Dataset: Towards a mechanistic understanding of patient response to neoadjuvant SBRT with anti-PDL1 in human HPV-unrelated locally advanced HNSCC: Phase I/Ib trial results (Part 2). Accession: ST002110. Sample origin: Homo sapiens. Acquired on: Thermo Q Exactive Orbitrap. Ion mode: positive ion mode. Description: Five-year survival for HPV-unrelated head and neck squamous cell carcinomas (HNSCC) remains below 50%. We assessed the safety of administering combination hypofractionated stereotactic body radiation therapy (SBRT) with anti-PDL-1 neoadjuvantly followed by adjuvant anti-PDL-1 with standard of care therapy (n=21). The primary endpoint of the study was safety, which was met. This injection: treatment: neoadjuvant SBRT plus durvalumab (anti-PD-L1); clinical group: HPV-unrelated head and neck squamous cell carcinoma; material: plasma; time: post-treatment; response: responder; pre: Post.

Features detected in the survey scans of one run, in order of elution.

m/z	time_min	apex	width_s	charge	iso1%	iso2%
776.557	3.66	2.5e3	6	-	-	-
812.671	3.66	2.3e3	14	-	-	-
745.557	3.66	2.3e3	5	-	-	-
751.544	3.66	2.2e3	8	1	68	-
228.232	3.66	2.2e3	14	-	-	-
185.988	3.66	1.6e3	7	-	-	-
167.998	3.66	1.6e3	4	-	-	-
539.163	3.67	3.8e3	6	-	-	-
725.528	3.67	1.4e3	3	-	-	-
231.251	3.67	2.4e3	20	-	-	-
784.076	3.67	1.8e3	4	-	-	-
794.060	3.68	2.1e3	6	-	-	-
122.924	3.69	5.0e3	13	-	-	-
111.522	3.69	2.6e3	3	-	-	-
105.953	3.70	5.6e4	2	-	-	-
181.930	3.70	1.0e4	5	-	-	-
163.001	3.70	8.4e3	5	-	-	-
116.107	3.70	4.9e3	8	-	-	-
164.998	3.70	3.9e3	5	-	-	-
137.107	3.70	2.6e3	4	-	-	-
157.133	3.70	1.4e3	4	-	-	-
743.576	3.71	2.4e3	6	-	-	-
186.118	3.71	2.1e3	3	-	-	-
73.076	3.71	1.8e3	11	-	-	-
121.974	3.72	1.1e5	6	1	2	30
585.270	3.72	8.1e4	2	1	38	9
629.234	3.72	2.9e4	2	1	47	-
584.263	3.72	1.2e4	2	-	-	-
838.510	3.72	1.1e4	8	-	-	-
130.159	3.72	9.1e3	4	-	-	-
236.998	3.72	8.8e3	6	-	-	-
256.820	3.72	8.3e3	4	-	-	-
299.138	3.72	8.2e3	2	-	-	-
607.252	3.72	7.4e3	2	-	-	-
254.823	3.72	7.2e3	4	-	-	-
90.091	3.72	5.7e3	3	-	-	-
687.193	3.72	4.9e3	2	-	-	-
264.852	3.72	4.1e3	4	-	-	-
314.779	3.72	3.6e3	4	-	-	-
746.509	3.72	3.4e3	8	-	-	-
600.280	3.72	3.4e3	7	-	-	-
312.782	3.72	3.0e3	3	-	-	-
125.084	3.72	2.4e3	5	-	-	-
788.520	3.72	2.2e3	8	-	-	-
123.964	3.73	6.9e3	3	-	-	-
171.943	3.73	4.6e3	3	-	-	-
87.092	3.73	3.0e3	4	-	-	-
102.128	3.73	3.6e5	4	1	6	-
103.955	3.73	2.5e5	4	-	-	-
74.096	3.73	2.5e5	5	1	4	-
82.945	3.73	1.3e5	5	-	-	-
88.112	3.73	1.1e5	4	1	4	-
105.953	3.73	1.0e5	3	-	-	-
247.166	3.73	5.1e4	4	1	13	-
138.906	3.73	4.0e4	5	-	-	-
86.096	3.73	3.0e4	5	-	-	-
206.894	3.73	2.6e4	4	-	-	-
147.977	3.73	2.5e4	4	-	-	-
140.904	3.73	2.3e4	5	-	-	-
121.966	3.73	2.0e4	4	-	-	-
208.891	3.73	1.9e4	4	-	-	-
198.862	3.73	1.8e4	5	-	-	-
165.925	3.73	1.7e4	3	-	-	-
196.865	3.73	1.6e4	5	-	-	-
98.919	3.73	1.5e4	3	-	-	-
118.122	3.73	1.2e4	4	-	-	-
306.819	3.73	1.2e4	3	-	-	-
274.881	3.73	8.9e3	3	-	-	-
262.180	3.73	8.5e3	3	-	-	-
171.185	3.73	7.3e3	3	-	-	-
116.143	3.73	7.2e3	3	-	-	-
200.859	3.73	6.7e3	3	-	-	-
308.816	3.73	6.7e3	3	-	-	-
222.868	3.73	4.6e3	3	-	-	-
248.860	3.73	4.6e3	3	-	-	-
223.884	3.73	4.4e3	4	-	-	-
210.978	3.73	4.1e3	3	-	-	-
334.837	3.73	4.0e3	3	-	-	-
244.960	3.73	3.5e3	3	-	-	-
144.113	3.73	3.5e3	4	-	-	-
137.948	3.73	3.1e3	3	-	-	-
142.901	3.73	3.1e3	5	-	-	-
90.977	3.74	3.2e5	3	-	-	-
89.068	3.74	1.6e5	8	1	4	-
226.951	3.74	1.4e5	3	1	3	-
158.964	3.74	1.3e5	3	-	-	-
69.045	3.74	1.1e5	3	1	3	-
216.923	3.74	1.1e5	3	-	-	-
132.003	3.74	1.1e5	4	-	-	-
153.139	3.74	1.1e5	3	1	9	-
230.248	3.74	9.5e4	2	-	-	-
304.300	3.74	8.0e4	2	-	-	-
150.128	3.74	5.6e4	3	1	11	-
107.967	3.74	5.1e4	3	-	-	-
96.922	3.74	4.4e4	3	-	-	-
203.933	3.74	4.2e4	4	-	-	-
162.907	3.74	3.8e4	3	-	-	-
148.935	3.74	3.7e4	4	-	-	-
218.920	3.74	3.4e4	3	-	-	-
148.993	3.74	3.3e4	3	-	-	-
